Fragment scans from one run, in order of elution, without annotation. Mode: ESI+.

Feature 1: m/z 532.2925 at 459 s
strong (>30%): 104.996 123.116 136.111 142.869 143.018 155.827 177.104 178.989 381.126 502.279 529.810 530.381
medium (5-30%): 144.018 177.040 227.134 265.134 482.447 529.398

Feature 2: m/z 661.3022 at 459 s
strong (>30%): 161.900 184.898 185.889 191.180 329.102 331.122 376.014 384.147 385.197 445.916 474.684 479.261 489.721 495.274 557.390 601.417 659.081 659.505

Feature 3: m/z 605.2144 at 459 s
strong (>30%): 537.394 538.395 539.390
medium (5-30%): 180.973 181.989 198.980 216.989 287.069 310.309 317.130 330.108 381.305 401.438 583.720 598.020 602.487 603.421 603.479

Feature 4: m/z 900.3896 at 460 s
strong (>30%): 537.392 538.396 539.398
medium (5-30%): 151.145 158.963 184.895 252.879 253.878 265.945 293.099 329.212 350.386 369.211 370.206 385.165 385.237 387.152 832.569

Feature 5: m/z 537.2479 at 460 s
strong (>30%): 369.208
medium (5-30%): 212.965 218.861 246.137 253.099 274.319 281.168 284.340 307.714 370.200 372.907 388.015 408.749 424.896 458.064 500.064 520.592 534.167

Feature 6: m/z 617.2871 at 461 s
strong (>30%): 240.961 242.959 409.145 577.328 579.328
medium (5-30%): 162.935 178.952 180.951 212.962 241.952 241.977 243.938 303.081 320.254 410.154 411.146 412.144 513.329

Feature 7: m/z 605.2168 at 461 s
strong (>30%): 537.392 538.396
medium (5-30%): 166.185 181.973 194.988 210.986 213.020 239.094 281.104 289.001 293.126 537.677 563.865 567.140 602.507 603.416 603.459 603.680

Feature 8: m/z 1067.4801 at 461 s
strong (>30%): 553.367 554.372
medium (5-30%): 224.896 226.952 257.931 281.936 337.216 389.844 426.448 487.944 505.791 538.401 539.396 555.367 556.389 574.510 610.978 668.187

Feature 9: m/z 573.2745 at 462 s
strong (>30%): 103.051 131.827 158.964 186.941 217.095 240.956 269.122 301.209 302.108 344.790 397.278 444.300 450.159 501.356 540.367 540.834 569.493 571.423

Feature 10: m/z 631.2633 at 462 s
strong (>30%): 153.124 187.922 205.084 221.175 224.184 226.967 277.151 329.126 346.781 409.333 413.292 471.377 550.341 590.588 628.410 628.918 629.395 629.429

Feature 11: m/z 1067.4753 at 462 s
strong (>30%): 553.372 554.371
medium (5-30%): 162.927 174.933 233.012 235.162 240.845 243.090 252.102 300.923 313.189 550.350 551.396 552.949 555.287 555.366 557.371 924.402

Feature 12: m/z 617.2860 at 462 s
strong (>30%): 234.954 240.960 241.959 242.957 409.143 577.327
medium (5-30%): 111.083 162.932 164.933 168.936 173.012 188.946 192.979 219.017 291.096 323.725 343.140 578.336

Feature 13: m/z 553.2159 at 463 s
strong (>30%): 127.034 158.963 175.993 196.994 240.962 285.274 298.358 314.188 324.850 326.308 385.107 485.323 514.954 549.958 550.340 550.625 551.321 551.624

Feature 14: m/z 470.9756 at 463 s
strong (>30%): 116.053 172.116
medium (5-30%): 98.870 112.848 115.973 117.054 128.144 152.949 173.119 174.115 204.079 208.073 221.072 251.051 286.030 395.143 401.730 441.686

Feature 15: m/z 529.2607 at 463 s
strong (>30%): 143.017 247.128
medium (5-30%): 105.005 123.116 140.142 144.020 144.936 223.124 246.065 273.188 283.257 286.287 287.038 348.262 357.775 397.286 482.005 482.379

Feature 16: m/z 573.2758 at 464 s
strong (>30%): 143.019 152.959 194.147 240.952 293.317 371.375 408.286 409.139 425.331 477.141 485.713 511.500 565.652 570.334 570.624 571.332 571.407 571.423

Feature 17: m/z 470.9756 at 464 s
strong (>30%): 116.053 172.115
medium (5-30%): 128.142 173.118 204.087 286.036
weak (<5%): 110.857 117.055 118.050 140.149

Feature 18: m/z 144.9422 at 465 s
strong (>30%): 103.954 121.966 123.957 131.959

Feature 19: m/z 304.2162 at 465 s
strong (>30%): 212.235
medium (5-30%): 144.929 188.985 213.241 262.161 288.128 289.160

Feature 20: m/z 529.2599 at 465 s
strong (>30%): 106.004 143.017 184.890 527.307
medium (5-30%): 122.094 133.032 191.106 191.926 197.984 247.829 341.189 341.325 363.424 451.912 489.312 496.009 502.546 525.855

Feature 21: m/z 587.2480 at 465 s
strong (>30%): 177.085 189.004 204.176 207.093 309.321 311.306 382.300 383.691 441.334 441.665 512.847 541.269 566.348 582.811 584.369 584.403 585.365 585.428

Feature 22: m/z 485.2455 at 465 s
strong (>30%): 107.049 109.068 129.989 152.064 200.091 226.253 284.881 299.788 323.274 347.178 370.194 418.829 442.941 444.279 458.545 482.473 483.365 485.239

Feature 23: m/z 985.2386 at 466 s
strong (>30%): 172.116 471.103 472.108 473.099
medium (5-30%): 116.051 173.116 268.021 286.032 395.167 474.098 475.097
weak (<5%): 117.054 138.062 265.961 288.031 537.407

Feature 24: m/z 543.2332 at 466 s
strong (>30%): 140.144 163.942 164.958 180.951 182.946 182.970 183.946 190.968 202.977 210.033 261.028 329.096 331.107 342.248 487.434 531.093 540.402 541.415

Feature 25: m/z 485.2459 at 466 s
strong (>30%): 159.056 186.047 276.700 277.151 340.362 371.163 400.322 425.691 460.875 460.930 482.280 483.255 483.360

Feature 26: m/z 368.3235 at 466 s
strong (>30%): 104.074 139.081 184.895 229.736 283.281 284.296 324.319 366.112
medium (5-30%): 287.190

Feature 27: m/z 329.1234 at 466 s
strong (>30%): 102.926 138.933 142.945 144.930 148.941 149.174 150.952 161.133 169.822 178.952 180.949 182.943 183.949 216.981 222.966 224.989 245.027 301.178

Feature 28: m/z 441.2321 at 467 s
strong (>30%): 125.012 157.067 159.079 174.147 178.018 341.659 413.943 429.185 436.747 438.504 439.296 439.509
medium (5-30%): 122.931 162.853

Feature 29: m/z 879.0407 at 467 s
strong (>30%): 116.053 172.115 471.104 473.102
medium (5-30%): 128.143 173.119 268.022 286.035 472.103 474.107
weak (<5%): 174.109 270.025 365.136

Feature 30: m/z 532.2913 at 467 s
strong (>30%): 104.999 115.022 127.150 143.015 144.020 252.178 413.057
medium (5-30%): 123.917 129.991 158.971 168.107 170.136 173.093 275.163 342.267 350.754 490.290 530.498

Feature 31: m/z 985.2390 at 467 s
strong (>30%): 172.116 471.105 473.102
medium (5-30%): 116.053 173.121 268.028 286.035 472.107 474.101 475.107 476.115 983.679
weak (<5%): 288.037 362.890 388.167 469.926

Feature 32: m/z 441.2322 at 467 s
strong (>30%): 120.924 129.917 133.064 146.944 217.098 252.959 261.230 341.023 371.148 399.853 419.090 438.246

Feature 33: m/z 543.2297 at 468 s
strong (>30%): 100.973 162.935 180.949 182.943 184.893 216.983 219.001 220.004 234.958 240.953 268.848 293.133 302.111 371.163 510.155 511.829 540.859 541.390

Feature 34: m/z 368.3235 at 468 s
strong (>30%): 142.082 195.105 215.184 324.325 324.380 349.298
medium (5-30%): 244.723 362.098

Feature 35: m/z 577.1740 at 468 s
strong (>30%): 142.928 150.983 168.937 179.005 184.895 186.951 188.938 222.953 240.959 242.956 249.989 319.122 390.268 409.147 411.149 575.401
medium (5-30%): 140.944 575.306

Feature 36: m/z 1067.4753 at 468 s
strong (>30%): 553.366 554.373 555.374
medium (5-30%): 129.058 265.964 271.707 313.182 314.188 345.063 371.094 386.190 485.340 537.401 537.437 539.399 548.385 551.402 552.406

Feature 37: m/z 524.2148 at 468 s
strong (>30%): 177.130 184.887 185.045 203.886 252.883 283.264 288.149 298.356 299.068 299.350 303.230 337.164 353.234 358.188 442.263 503.242 522.587
medium (5-30%): 522.251

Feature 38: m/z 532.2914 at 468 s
strong (>30%): 105.004 106.004 115.024 143.020 177.022 241.207 342.293 355.077 395.238 435.276 507.614 529.402
medium (5-30%): 145.013 243.158 323.141 405.296 473.353 527.271

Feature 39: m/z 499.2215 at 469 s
strong (>30%): 158.963 178.992 184.892 185.055 200.862 212.135 226.949 240.231 245.058 306.960 353.271 354.102 431.779 441.213 458.311 462.261 481.472 497.314

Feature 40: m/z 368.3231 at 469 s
strong (>30%): 119.082 133.013 163.085 199.933 200.242 221.214 223.029 251.045 266.988 284.283 324.316 352.378
medium (5-30%): 315.166

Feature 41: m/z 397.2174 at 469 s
strong (>30%): 137.005 159.971 242.064 264.888 328.166 344.295 379.302 395.194

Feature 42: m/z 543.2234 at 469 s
strong (>30%): 134.997 156.140 172.204 180.938 187.887 202.967 204.962 206.189 218.991 222.993 242.996 273.041 329.109 359.154 420.142 539.383 540.392 541.390

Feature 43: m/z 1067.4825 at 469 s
strong (>30%): 553.367 555.371
medium (5-30%): 132.988 258.910 313.205 318.166 349.079 405.841 412.843 455.665 531.167 539.391 549.360 551.407 554.376 554.452 779.346 909.233

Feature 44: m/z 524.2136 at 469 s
strong (>30%): 165.967 172.099 184.887 185.052 186.093 198.124 228.137 264.117 266.279 297.233 301.202 371.148 394.190 461.897 482.259 521.408 522.287 522.598

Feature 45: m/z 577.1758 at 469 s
strong (>30%): 95.091 104.996 188.947 198.943 222.943 224.947 240.959 372.154 382.460 397.187 409.141 411.146 415.285 422.217 544.766 574.333 575.350 575.399

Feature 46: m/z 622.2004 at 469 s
strong (>30%): 143.014 169.004 240.958 242.900 242.960 411.142 537.384 538.397 579.333 580.351 619.413
medium (5-30%): 121.955 122.964 186.947 205.096 222.949 410.157 517.613

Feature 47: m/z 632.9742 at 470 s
strong (>30%): 149.046 157.959 158.966 201.938 207.041 225.061 226.961 251.133 266.136 285.013 358.089 376.292 431.522 539.021 541.264 598.886 614.327 631.431

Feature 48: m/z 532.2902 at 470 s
strong (>30%): 115.021 143.014 143.038 144.017 155.063 184.884 195.013 213.009 319.798 363.793 529.386
medium (5-30%): 105.008 161.023 235.165 295.739 472.483 483.378 530.407

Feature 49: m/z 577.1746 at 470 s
strong (>30%): 122.949 170.942 175.125 178.931 200.958 216.225 239.042 240.958 244.974 253.105 409.141 411.132 463.297 561.589 574.399 575.415 575.471 575.541

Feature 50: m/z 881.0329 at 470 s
strong (>30%): 172.115 471.105 473.105
medium (5-30%): 116.054 129.987 174.115 184.892 191.078 196.132 226.950 288.027 290.030 370.232 371.162 472.106 474.103 475.098 538.402

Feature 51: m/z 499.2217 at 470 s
strong (>30%): 107.008 169.988 213.012 324.187 324.800 371.160 382.791 427.303 431.340 433.252 479.243 496.315 496.435 497.356
medium (5-30%): 123.902 263.245 353.791

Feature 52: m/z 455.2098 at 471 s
strong (>30%): 154.053 235.996 271.150 284.797 285.032 286.196 360.906 385.224 438.467 444.299 453.259 453.331
medium (5-30%): 451.836

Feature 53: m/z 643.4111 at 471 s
strong (>30%): 119.922 121.015 137.008 153.001 154.004 155.007 283.266 371.309 391.308 537.393 538.394
medium (5-30%): 129.987 134.833 170.986 171.009 302.101 613.331 637.454

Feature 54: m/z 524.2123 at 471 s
strong (>30%): 107.082 165.071 184.887 185.047 230.933 257.953 270.308 283.257 289.160 329.107 352.086 353.204 353.238 370.730 425.314 437.887 522.319 522.595

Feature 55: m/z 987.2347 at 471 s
strong (>30%): 116.051 172.115 471.101 472.103 473.096 474.098
medium (5-30%): 118.055 173.113 208.082 220.072 286.944 287.035 288.040 299.994 390.366 440.169 471.212 475.097

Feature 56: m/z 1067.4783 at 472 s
strong (>30%): 553.365 554.367
medium (5-30%): 191.844 233.961 278.823 285.029 310.825 310.867 339.871 358.422 401.941 403.187 429.074 448.125 520.306 539.386 551.398 555.364

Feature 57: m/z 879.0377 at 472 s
strong (>30%): 172.114 471.103 473.099
medium (5-30%): 128.145 158.960 173.115 185.884 204.088 226.947 284.025 302.821 305.101 365.143 455.329 472.101 474.109 474.426 844.128

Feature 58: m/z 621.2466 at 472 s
strong (>30%): 240.959 242.954 409.147
medium (5-30%): 118.926 169.942 244.945 277.065 329.111 389.168 410.150 411.149 537.395 538.404 539.406 577.328 578.340 595.361 618.454

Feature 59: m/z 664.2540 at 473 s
strong (>30%): 97.069 121.100 153.006 227.194 269.867 284.266 294.945 311.289 311.323 333.106 439.200 540.417 579.165 597.602 633.877 639.395 661.485 662.362

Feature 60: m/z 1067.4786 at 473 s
strong (>30%): 553.367 555.392
medium (5-30%): 226.950 262.867 296.986 313.180 332.811 355.065 390.846 537.391 537.515 538.417 542.121 551.309 552.041 552.314 553.145 554.371

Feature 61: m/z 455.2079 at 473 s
strong (>30%): 122.957 182.997 198.124 200.800 285.250 333.102 372.153 387.160 413.187 414.025 451.688

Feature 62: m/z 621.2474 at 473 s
strong (>30%): 168.939 240.959 242.956 409.149 411.149 537.398 577.329 579.335
medium (5-30%): 144.965 148.112 166.799 169.928 186.945 280.834 470.349 555.343 584.239 619.432

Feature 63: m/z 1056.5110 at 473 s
strong (>30%): 537.393 538.397 539.395
medium (5-30%): 540.395

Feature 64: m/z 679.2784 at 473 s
strong (>30%): 106.942 175.028 190.094 199.904 321.851 429.082 537.391 537.447 596.517 603.444 623.010 642.424 642.906 644.423 667.569 677.477
medium (5-30%): 170.079 269.864

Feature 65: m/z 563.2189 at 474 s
strong (>30%): 151.076 179.072 181.132 197.095 201.153 226.955 299.309 303.753 313.346 379.213 436.980 492.284 494.229 522.028 532.355 534.815 560.377 561.399

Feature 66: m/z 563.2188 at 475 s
strong (>30%): 106.954 133.064 197.086 226.957 281.291 282.283 298.345 344.956 402.260 446.694 448.262 452.229 542.946 559.482 560.311 561.334 561.399 561.405

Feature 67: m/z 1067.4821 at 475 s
strong (>30%): 216.919 537.379 551.402 553.367 554.365
medium (5-30%): 129.991 161.146 197.976 309.997 313.180 421.840 538.404 539.388 552.342 553.829 555.373 682.763 965.548

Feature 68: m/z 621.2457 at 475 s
strong (>30%): 168.940 196.947 222.953 240.957 242.955 377.211 409.143 411.127 537.395 538.398 539.389 577.338 579.332 580.335 619.425
medium (5-30%): 331.107 487.342 565.893

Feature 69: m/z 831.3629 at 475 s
strong (>30%): 177.106 191.028 208.947 226.951 256.189 319.221 353.181 426.337 445.259 521.210 540.417 551.260 607.353 651.419 663.395 720.457 720.511 772.598

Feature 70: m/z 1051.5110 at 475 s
strong (>30%): 537.394 538.396
medium (5-30%): 539.394

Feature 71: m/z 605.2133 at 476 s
strong (>30%): 537.391 538.396
medium (5-30%): 164.979 179.000 202.892 210.992 248.996 283.073 296.279 314.149 537.201 537.275 537.529 539.385 541.417 546.281 581.754 603.400

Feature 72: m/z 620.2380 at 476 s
strong (>30%): 240.957 242.955 409.139 537.383 577.328 579.329
medium (5-30%): 132.949 162.939 173.043 180.951 226.945 241.952 381.098 412.150 536.404 578.341 579.117 617.428

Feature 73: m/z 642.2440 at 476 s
strong (>30%): 122.997 134.013 137.008 138.985 153.003 171.012 252.114 283.259 391.303 427.212 477.306 537.393
medium (5-30%): 121.011 155.016 234.155 255.231 364.157 640.400

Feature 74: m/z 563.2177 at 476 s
strong (>30%): 412.746 561.390
medium (5-30%): 158.963 161.058 178.986 180.080 197.081 216.093 226.954 240.095 241.163 286.017 317.141 330.256 331.168 357.139 459.022 485.393

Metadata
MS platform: maXis
Preparation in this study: Compounds diluted from 10 mM DMSO stock to 10 µM in methanol; Kinetex C18 column, 7 min water-acetonitrile gradient with 0.1% formic acid; maXis qTOF, positive ESI, data-dependent MS/MS.
Run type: standard
Material: natural product library compound MLS001141366
Method: Bruker maXis qTOF, positive ESI, C18 reversed phase LC-MS/MS
Project: NIH Natural Products Library
